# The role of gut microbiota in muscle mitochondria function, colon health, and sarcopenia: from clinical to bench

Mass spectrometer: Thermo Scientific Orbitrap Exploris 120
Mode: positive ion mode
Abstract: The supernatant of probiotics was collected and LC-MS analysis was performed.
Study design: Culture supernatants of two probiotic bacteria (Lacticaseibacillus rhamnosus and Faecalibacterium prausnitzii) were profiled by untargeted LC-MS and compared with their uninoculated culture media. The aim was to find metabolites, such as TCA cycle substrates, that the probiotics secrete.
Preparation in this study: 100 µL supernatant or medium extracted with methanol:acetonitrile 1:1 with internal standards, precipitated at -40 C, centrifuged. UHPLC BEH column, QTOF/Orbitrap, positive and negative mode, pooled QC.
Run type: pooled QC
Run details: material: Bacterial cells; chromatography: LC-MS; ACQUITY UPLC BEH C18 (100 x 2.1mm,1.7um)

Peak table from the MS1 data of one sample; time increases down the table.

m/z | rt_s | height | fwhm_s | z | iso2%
671.4 | 237 | 9.4e5 | 5 | 1 | -
635.3 | 237 | 9.0e5 | 9 | - | -
542.3 | 237 | 8.3e5 | 4 | - | -
882.4 | 237 | 5.6e5 | 4 | - | -
1005.0 | 237 | 4.9e5 | 5 | - | -
762.4 | 237 | 4.7e5 | 3 | - | -
186.1 | 238 | 7.0e6 | 5 | 1 | -
1136.7 | 238 | 4.3e6 | 3 | 1 | 21
579.8 | 238 | 3.6e6 | 3 | - | -
580.3 | 238 | 2.0e6 | 4 | - | -
274.2 | 238 | 1.0e6 | 6 | - | -
722.8 | 238 | 9.3e5 | 4 | 1 | -
660.8 | 238 | 8.1e5 | 5 | - | -
515.3 | 238 | 7.9e5 | 3 | - | -
476.3 | 238 | 6.7e5 | 10 | - | -
652.1 | 238 | 6.5e5 | 5 | - | -
589.3 | 238 | 6.5e5 | 5 | - | -
169.1 | 238 | 6.5e5 | 5 | - | -
232.1 | 238 | 6.4e5 | 3 | - | -
652.3 | 238 | 6.3e5 | 3 | - | -
314.2 | 238 | 5.9e5 | 7 | - | -
686.3 | 238 | 5.8e5 | 3 | - | -
519.3 | 238 | 5.4e5 | 7 | - | -
511.2 | 238 | 5.4e5 | 11 | - | -
652.8 | 238 | 5.0e5 | 3 | - | -
440.2 | 239 | 2.2e6 | 3 | - | -
551.3 | 239 | 9.4e5 | 5 | 1 | -
360.7 | 239 | 9.2e5 | 3 | - | -
704.3 | 239 | 6.9e5 | 7 | 1 | -
639.3 | 239 | 6.7e5 | 5 | - | -
690.4 | 239 | 5.1e6 | 4 | 1 | 7
285.1 | 239 | 2.7e6 | 4 | - | -
590.2 | 239 | 2.2e6 | 3 | - | -
227.1 | 239 | 1.7e6 | 3 | - | -
534.3 | 239 | 1.5e6 | 3 | 1 | -
347.2 | 239 | 9.9e5 | 7 | - | -
700.3 | 239 | 9.2e5 | 5 | - | -
660.3 | 239 | 7.8e5 | 6 | - | -
604.3 | 239 | 7.2e5 | 4 | 1 | -
910.4 | 239 | 6.8e5 | 5 | 1 | -
725.8 | 239 | 6.0e5 | 3 | 1 | -
715.4 | 239 | 5.4e5 | 5 | - | -
1050.5 | 239 | 5.2e5 | 7 | 1 | -
235.1 | 240 | 5.9e6 | 3 | 1 | -
303.2 | 240 | 3.3e6 | 6 | - | -
343.2 | 240 | 2.4e6 | 3 | - | -
596.4 | 240 | 1.5e6 | 5 | - | -
723.4 | 240 | 7.6e5 | 7 | - | -
301.1 | 240 | 6.1e5 | 6 | - | -
861.9 | 240 | 5.8e5 | 3 | - | -
398.2 | 240 | 5.7e5 | 3 | - | -
684.8 | 240 | 4.7e5 | 4 | 1 | -
490.2 | 241 | 6.3e6 | 3 | 1 | -
618.3 | 241 | 6.1e6 | 4 | 1 | 6
271.1 | 241 | 5.7e6 | 3 | - | -
336.1 | 241 | 4.3e6 | 3 | 1 | -
611.3 | 241 | 1.4e6 | 6 | - | -
757.4 | 241 | 1.1e6 | 6 | - | -
512.2 | 241 | 8.4e5 | 3 | 1 | -
935.5 | 241 | 8.3e5 | 3 | 1 | -
316.1 | 241 | 8.0e5 | 6 | - | -
409.2 | 241 | 7.2e5 | 5 | - | -
479.3 | 241 | 6.7e5 | 8 | - | -
599.3 | 241 | 5.4e5 | 5 | - | -
272.1 | 241 | 4.9e6 | 3 | - | -
329.2 | 241 | 4.2e6 | 3 | 1 | -
310.1 | 241 | 4.0e6 | 4 | 1 | -
544.8 | 241 | 2.7e6 | 4 | 1 | -
669.3 | 241 | 2.3e6 | 5 | 1 | -
318.1 | 241 | 1.9e6 | 3 | - | -
545.3 | 241 | 1.4e6 | 4 | - | -
897.9 | 241 | 1.3e6 | 3 | 1 | -
325.0 | 241 | 1.0e6 | 3 | - | -
397.3 | 241 | 9.8e5 | 4 | - | -
889.4 | 241 | 8.3e5 | 4 | - | -
442.2 | 241 | 8.2e5 | 4 | - | -
335.2 | 241 | 7.9e5 | 5 | - | -
888.9 | 241 | 7.0e5 | 4 | 1 | -
768.4 | 241 | 6.0e5 | 3 | - | -
217.1 | 241 | 5.9e5 | 3 | - | -
1051.0 | 241 | 5.7e5 | 5 | - | -
351.2 | 241 | 5.4e5 | 7 | - | -
615.3 | 242 | 4.2e6 | 4 | 1 | 12
856.4 | 242 | 4.1e6 | 3 | 1 | 12
556.3 | 242 | 2.9e6 | 4 | 1 | -
647.3 | 242 | 2.3e6 | 9 | - | -
612.4 | 242 | 2.0e6 | 5 | 1 | -
669.8 | 242 | 2.0e6 | 4 | - | -
527.3 | 242 | 1.9e6 | 4 | - | -
221.1 | 242 | 1.8e6 | 3 | - | -
436.2 | 242 | 1.8e6 | 6 | - | -
897.4 | 242 | 1.4e6 | 5 | 1 | -
403.2 | 242 | 1.3e6 | 7 | - | -
292.1 | 242 | 1.1e6 | 4 | - | -
699.4 | 242 | 1.1e6 | 5 | - | -
878.4 | 242 | 9.5e5 | 3 | 1 | -
289.2 | 242 | 9.5e5 | 3 | - | -
899.9 | 242 | 9.1e5 | 3 | 1 | -
699.9 | 242 | 8.6e5 | 5 | - | -
346.2 | 242 | 8.1e5 | 3 | - | -
736.4 | 242 | 7.3e5 | 5 | 1 | -
531.2 | 242 | 7.1e5 | 3 | - | -
900.4 | 242 | 5.7e5 | 4 | - | -
791.4 | 242 | 5.3e5 | 4 | 1 | -
801.4 | 242 | 4.7e5 | 6 | - | -
355.2 | 243 | 4.1e6 | 5 | 1 | -
610.3 | 243 | 3.9e6 | 4 | - | -
608.3 | 243 | 3.5e6 | 4 | 1 | -
275.1 | 243 | 2.8e6 | 5 | - | -
376.2 | 243 | 2.7e6 | 4 | 1 | -
317.1 | 243 | 2.6e6 | 3 | - | -
628.3 | 243 | 2.2e6 | 3 | 1 | 10
414.2 | 243 | 1.7e6 | 3 | 1 | -
374.2 | 243 | 1.2e6 | 4 | - | -
456.2 | 243 | 1.1e6 | 3 | - | -
558.3 | 243 | 8.9e5 | 5 | - | -
414.7 | 243 | 8.0e5 | 3 | - | -
502.2 | 243 | 7.5e5 | 5 | - | -
345.2 | 243 | 7.2e5 | 3 | - | -
473.2 | 243 | 6.5e5 | 5 | - | -
585.3 | 243 | 5.9e5 | 8 | - | -
302.1 | 243 | 5.8e5 | 4 | - | -
758.4 | 243 | 4.9e5 | 6 | - | -
259.1 | 243 | 4.5e6 | 5 | - | -
231.1 | 243 | 4.1e6 | 3 | 1 | -
454.3 | 243 | 3.3e6 | 5 | 1 | -
756.4 | 243 | 2.5e6 | 3 | - | -
716.3 | 243 | 2.1e6 | 4 | 1 | -
587.3 | 243 | 1.8e6 | 4 | - | -
906.4 | 243 | 1.8e6 | 4 | 1 | -
361.2 | 243 | 1.7e6 | 3 | - | -
517.3 | 243 | 1.2e6 | 3 | - | -
778.3 | 243 | 1.1e6 | 3 | 1 | -
854.4 | 243 | 1.1e6 | 3 | 1 | -
587.8 | 243 | 9.7e5 | 3 | - | -
211.1 | 243 | 8.3e5 | 3 | - | -
444.2 | 243 | 8.1e5 | 3 | - | -
176.1 | 243 | 7.5e5 | 3 | - | -
928.4 | 243 | 6.1e5 | 4 | 1 | -
468.3 | 243 | 5.8e5 | 3 | - | -
1151.6 | 243 | 5.6e5 | 3 | 1 | -
457.3 | 243 | 5.3e5 | 5 | - | -
470.2 | 243 | 4.7e5 | 3 | - | -
205.1 | 244 | 5.2e6 | 3 | 1 | -
561.2 | 244 | 3.9e6 | 3 | 1 | -
837.5 | 244 | 2.1e6 | 3 | 1 | -
359.2 | 244 | 2.0e6 | 3 | - | -
213.1 | 244 | 1.8e6 | 5 | 1 | -
418.1 | 244 | 1.5e6 | 5 | - | -
273.1 | 244 | 1.2e6 | 5 | - | -
430.2 | 244 | 1.1e6 | 3 | - | -
582.8 | 244 | 9.8e5 | 3 | - | -
227.7 | 244 | 9.3e5 | 7 | - | -
460.3 | 244 | 8.4e5 | 7 | - | -
535.2 | 244 | 7.0e5 | 3 | - | -
187.1 | 244 | 6.8e5 | 3 | - | -
190.1 | 245 | 6.7e6 | 3 | - | -
419.2 | 245 | 4.6e6 | 5 | - | -
528.3 | 245 | 4.0e6 | 3 | - | -
370.7 | 245 | 3.6e6 | 3 | 1 | -
419.7 | 245 | 2.2e6 | 4 | - | -
713.4 | 245 | 2.1e6 | 3 | 1 | -
227.1 | 245 | 2.0e6 | 3 | - | -
740.4 | 245 | 1.9e6 | 3 | 1 | -
687.4 | 245 | 1.8e6 | 5 | 1 | -
446.3 | 245 | 1.7e6 | 3 | - | -
463.2 | 245 | 1.7e6 | 3 | - | -
943.5 | 245 | 1.4e6 | 3 | 1 | -
783.4 | 245 | 9.2e5 | 3 | 1 | -
173.1 | 245 | 9.1e5 | 3 | - | -
401.2 | 245 | 7.1e5 | 5 | - | -
459.2 | 245 | 6.1e5 | 3 | - | -
681.3 | 245 | 5.6e5 | 5 | 1 | -
262.1 | 245 | 4.0e6 | 7 | - | -
611.3 | 245 | 2.9e6 | 3 | - | -
678.3 | 245 | 2.2e6 | 3 | 1 | -
611.8 | 245 | 1.8e6 | 3 | - | -
413.2 | 245 | 1.7e6 | 5 | - | -
371.2 | 245 | 1.1e6 | 3 | - | -
447.2 | 245 | 8.2e5 | 7 | - | -
433.2 | 245 | 7.7e5 | 9 | - | -
412.2 | 245 | 5.6e5 | 4 | - | -
922.4 | 245 | 4.9e5 | 7 | 1 | -
229.1 | 246 | 7.2e6 | 6 | - | -
646.3 | 246 | 6.6e6 | 4 | - | -
632.3 | 246 | 3.3e6 | 3 | 1 | 27
315.2 | 246 | 2.0e6 | 3 | - | -
844.4 | 246 | 1.8e6 | 3 | 1 | -
530.2 | 246 | 7.1e5 | 4 | - | -
483.2 | 246 | 4.9e5 | 3 | - | -
241.0 | 247 | 6.9e6 | 6 | - | -
465.2 | 247 | 2.6e6 | 3 | 1 | -
293.1 | 247 | 2.5e6 | 2 | - | -
464.2 | 247 | 2.3e6 | 3 | - | -
296.1 | 247 | 1.8e6 | 3 | - | -
278.1 | 247 | 1.7e6 | 4 | - | -
511.3 | 247 | 1.5e6 | 3 | - | -
575.3 | 247 | 1.5e6 | 3 | - | -
191.1 | 247 | 1.5e6 | 3 | - | -
282.1 | 247 | 1.2e6 | 4 | - | -
243.1 | 247 | 1.2e6 | 5 | - | -
328.1 | 247 | 1.2e6 | 6 | - | -
798.3 | 247 | 1.1e6 | 3 | 1 | -
316.1 | 247 | 8.5e5 | 3 | - | -
802.3 | 247 | 8.0e5 | 4 | 1 | -
431.2 | 247 | 6.7e5 | 3 | - | -
192.1 | 247 | 5.5e5 | 3 | - | -
178.1 | 247 | 4.7e5 | 4 | - | -
381.1 | 248 | 2.5e6 | 3 | 1 | -
724.4 | 248 | 1.9e6 | 3 | 1 | -
532.2 | 248 | 1.4e6 | 4 | 1 | 27
568.3 | 248 | 1.4e6 | 7 | - | -
724.9 | 248 | 1.2e6 | 4 | 1 | -
529.3 | 248 | 1.1e6 | 5 | - | -
667.4 | 248 | 6.7e5 | 5 | 1 | -
717.9 | 248 | 5.7e5 | 3 | 1 | -
718.4 | 248 | 5.1e5 | 5 | - | -
719.3 | 248 | 5.1e5 | 3 | - | -
244.1 | 248 | 7.1e6 | 6 | - | -
382.7 | 248 | 2.5e6 | 3 | - | -
594.2 | 248 | 2.4e6 | 3 | 1 | -
558.2 | 248 | 2.1e6 | 3 | 1 | -
411.2 | 248 | 1.1e6 | 5 | - | -
501.2 | 248 | 1.1e6 | 3 | - | -
383.2 | 248 | 1.1e6 | 3 | - | -
600.3 | 248 | 1.0e6 | 3 | - | -
247.1 | 248 | 9.8e5 | 3 | - | -
572.8 | 248 | 9.6e5 | 4 | - | -
787.4 | 248 | 6.2e5 | 3 | - | -
341.2 | 248 | 6.1e5 | 5 | - | -
764.4 | 249 | 4.9e6 | 4 | 1 | 14
477.2 | 249 | 3.7e6 | 3 | 1 | -
696.3 | 249 | 3.3e6 | 4 | 1 | 6
329.2 | 249 | 3.3e6 | 3 | 1 | 17
504.2 | 249 | 1.8e6 | 3 | - | -
572.3 | 249 | 1.7e6 | 4 | - | -
400.2 | 249 | 1.6e6 | 2 | - | -
414.2 | 249 | 1.2e6 | 3 | - | -
649.8 | 249 | 1.2e6 | 5 | 1 | -
650.3 | 249 | 1.0e6 | 4 | 1 | -
560.2 | 249 | 6.8e5 | 3 | - | -
1135.5 | 249 | 5.4e5 | 5 | - | -
435.2 | 249 | 4.8e5 | 3 | - | -
657.8 | 249 | 3.3e6 | 4 | 1 | -
362.2 | 249 | 1.5e6 | 5 | - | -
440.2 | 249 | 9.7e5 | 3 | - | -
584.3 | 249 | 8.6e5 | 4 | - | -
772.9 | 249 | 6.5e5 | 6 | - | -
221.1 | 249 | 6.3e5 | 3 | - | -
879.4 | 249 | 6.0e5 | 4 | 1 | -
197.1 | 249 | 6.0e5 | 4 | - | -
773.4 | 249 | 5.2e5 | 5 | - | -
686.3 | 249 | 5.1e5 | 3 | - | -
587.3 | 250 | 6.8e6 | 3 | 1 | 6
644.3 | 250 | 5.6e6 | 3 | 1 | -
463.2 | 250 | 1.7e6 | 3 | - | -
173.0 | 250 | 1.6e6 | 4 | - | -
420.2 | 250 | 1.1e6 | 3 | - | -
801.4 | 250 | 1.1e6 | 3 | - | -
372.2 | 250 | 9.7e5 | 3 | - | -
683.3 | 250 | 9.7e5 | 8 | - | -
543.2 | 250 | 9.3e5 | 3 | - | -
390.2 | 250 | 8.4e5 | 3 | - | -
713.4 | 250 | 8.2e5 | 4 | - | -
319.2 | 250 | 8.1e5 | 4 | - | -
509.3 | 250 | 6.3e5 | 3 | - | -
488.3 | 250 | 5.1e5 | 3 | - | -
99.0 | 250 | 4.9e5 | 4 | - | -
761.8 | 250 | 4.9e5 | 3 | - | -
761.3 | 250 | 4.8e5 | 3 | - | -
415.2 | 251 | 3.4e6 | 3 | 1 | 7
324.1 | 251 | 2.4e6 | 4 | - | -
541.3 | 251 | 8.5e5 | 3 | - | -
625.8 | 251 | 8.4e5 | 5 | 1 | -
445.2 | 251 | 4.7e5 | 5 | - | -
803.9 | 251 | 4.7e5 | 5 | 1 | -
581.8 | 252 | 3.7e6 | 4 | 1 | -
661.3 | 252 | 3.4e6 | 4 | 1 | 9
582.3 | 252 | 2.4e6 | 4 | - | -
574.2 | 252 | 2.4e6 | 7 | - | -
376.2 | 252 | 2.0e6 | 5 | 1 | -
345.2 | 252 | 1.3e6 | 3 | - | -
335.1 | 252 | 8.3e5 | 3 | - | -
430.2 | 252 | 8.0e5 | 3 | - | -
499.1 | 252 | 7.9e5 | 3 | - | -
306.2 | 252 | 6.9e5 | 3 | - | -
112.1 | 252 | 6.3e5 | 4 | - | -
474.2 | 252 | 4.8e5 | 10 | - | -
640.3 | 252 | 1.2e6 | 3 | - | -
447.2 | 252 | 1.0e6 | 3 | - | -
367.1 | 252 | 1.0e6 | 5 | - | -
518.2 | 252 | 7.3e5 | 13 | - | -
501.7 | 252 | 6.3e5 | 3 | - | -
780.4 | 252 | 6.3e5 | 10 | 1 | -
1022.5 | 252 | 5.5e5 | 5 | 1 | -
285.2 | 253 | 4.4e6 | 5 | 1 | -
783.4 | 253 | 2.7e6 | 4 | 1 | -
289.2 | 253 | 1.6e6 | 3 | - | -
679.3 | 253 | 1.5e6 | 3 | 1 | -
544.3 | 253 | 1.0e6 | 3 | - | -
392.2 | 253 | 9.9e5 | 4 | - | -
631.3 | 253 | 7.9e5 | 3 | - | -
260.2 | 253 | 6.7e5 | 6 | - | -
200.1 | 253 | 6.3e5 | 3 | - | -
616.3 | 253 | 6.2e5 | 5 | - | -
639.3 | 253 | 5.9e5 | 5 | - | -
641.8 | 253 | 5.7e5 | 3 | - | -
503.3 | 253 | 5.4e5 | 6 | - | -
809.4 | 253 | 5.4e5 | 4 | - | -
322.2 | 253 | 5.1e5 | 5 | - | -
456.2 | 253 | 4.8e5 | 3 | - | -
835.4 | 253 | 4.6e5 | 8 | 1 | -
248.2 | 254 | 6.1e6 | 3 | - | -
610.3 | 254 | 3.7e6 | 7 | 1 | -
364.1 | 254 | 3.4e6 | 3 | 1 | -
290.1 | 254 | 1.8e6 | 3 | - | -
361.2 | 254 | 1.1e6 | 4 | - | -
455.7 | 254 | 1.0e6 | 4 | - | -
334.2 | 254 | 1.0e6 | 4 | - | -
500.3 | 254 | 8.4e5 | 5 | - | -
152.1 | 254 | 8.4e5 | 3 | - | -
327.7 | 254 | 6.2e5 | 3 | - | -
500.8 | 254 | 5.0e5 | 4 | - | -
451.7 | 254 | 4.6e5 | 5 | - | -
387.2 | 254 | 4.1e6 | 3 | 1 | -
788.4 | 254 | 2.6e6 | 3 | 1 | 10
551.2 | 254 | 2.5e6 | 3 | 1 | -
504.3 | 254 | 2.5e6 | 3 | 1 | -
546.2 | 254 | 2.1e6 | 3 | 1 | -
386.2 | 254 | 1.3e6 | 6 | - | -
247.7 | 254 | 6.0e5 | 10 | - | -
397.1 | 254 | 4.9e5 | 6 | - | -
908.4 | 254 | 4.5e5 | 8 | 1 | -
321.2 | 255 | 3.6e6 | 3 | - | -
600.3 | 255 | 1.9e6 | 3 | - | -
669.4 | 255 | 1.7e6 | 3 | 1 | -
687.3 | 255 | 1.3e6 | 3 | 1 | -
321.7 | 255 | 1.2e6 | 3 | - | -
419.2 | 255 | 7.5e5 | 3 | - | -
469.2 | 255 | 6.2e5 | 3 | - | -
487.2 | 255 | 5.2e5 | 3 | - | -
625.3 | 256 | 4.6e6 | 4 | 1 | 5
313.2 | 256 | 3.9e6 | 4 | 1 | -
408.2 | 256 | 2.5e6 | 6 | 1 | -
428.2 | 256 | 1.3e6 | 3 | 1 | -
313.7 | 256 | 1.2e6 | 3 | - | -
406.2 | 256 | 1.1e6 | 4 | - | -
521.3 | 256 | 9.0e5 | 3 | - | -
785.4 | 256 | 9.0e5 | 3 | 1 | -
494.3 | 256 | 8.7e5 | 7 | 1 | -
239.1 | 256 | 8.2e5 | 5 | - | -
458.2 | 256 | 7.7e5 | 4 | - | -
445.2 | 256 | 6.1e5 | 4 | - | -
1041.5 | 256 | 5.3e5 | 3 | - | -
521.8 | 256 | 4.7e5 | 3 | - | -
303.2 | 256 | 5.9e6 | 3 | - | -
476.2 | 256 | 5.6e6 | 5 | 1 | -
304.2 | 256 | 4.7e6 | 3 | - | -
261.2 | 256 | 2.7e6 | 3 | - | -
258.1 | 256 | 1.9e6 | 3 | - | -
457.3 | 256 | 1.5e6 | 4 | - | -
238.0 | 256 | 1.4e6 | 3 | - | -
414.2 | 256 | 9.0e5 | 4 | - | -
628.8 | 256 | 8.6e5 | 3 | - | -
517.2 | 256 | 7.2e5 | 5 | - | -
1010.4 | 256 | 5.9e5 | 3 | 1 | -
533.3 | 256 | 5.0e5 | 5 | - | -
629.3 | 256 | 5.0e5 | 5 | - | -
526.3 | 257 | 5.5e6 | 3 | 1 | -
620.3 | 257 | 4.3e6 | 3 | 1 | 9
271.2 | 257 | 3.5e6 | 5 | - | -
349.2 | 257 | 2.7e6 | 3 | 1 | -
548.3 | 257 | 1.3e6 | 7 | - | -
497.7 | 257 | 7.0e5 | 4 | - | -
580.8 | 257 | 6.8e5 | 3 | - | -
333.2 | 257 | 6.4e5 | 5 | - | -
654.1 | 257 | 6.1e5 | 3 | - | -
498.2 | 257 | 5.6e5 | 7 | 1 | -
517.7 | 257 | 4.7e5 | 3 | - | -
424.2 | 257 | 4.7e5 | 4 | - | -
886.4 | 258 | 3.4e6 | 3 | 1 | 16
601.3 | 258 | 3.1e6 | 3 | 1 | -
347.2 | 258 | 2.0e6 | 3 | - | -
867.4 | 258 | 1.7e6 | 3 | 1 | -
743.4 | 258 | 1.4e6 | 3 | 1 | -
610.8 | 258 | 1.2e6 | 4 | 1 | -
580.3 | 258 | 1.1e6 | 3 | 1 | -
346.2 | 258 | 9.2e5 | 5 | - | -
402.2 | 258 | 9.1e5 | 3 | - | -
255.1 | 258 | 8.6e5 | 3 | - | -
562.3 | 258 | 7.8e5 | 7 | - | -
619.8 | 258 | 6.7e5 | 3 | - | -
599.2 | 258 | 6.4e5 | 3 | - | -
403.7 | 258 | 5.0e5 | 4 | - | -
446.7 | 258 | 4.6e6 | 4 | 1 | -
722.3 | 258 | 2.7e6 | 3 | 1 | -
262.1 | 258 | 2.1e6 | 4 | - | -
447.2 | 258 | 2.0e6 | 4 | - | -
601.8 | 258 | 1.7e6 | 3 | - | -
427.2 | 258 | 1.2e6 | 4 | - | -
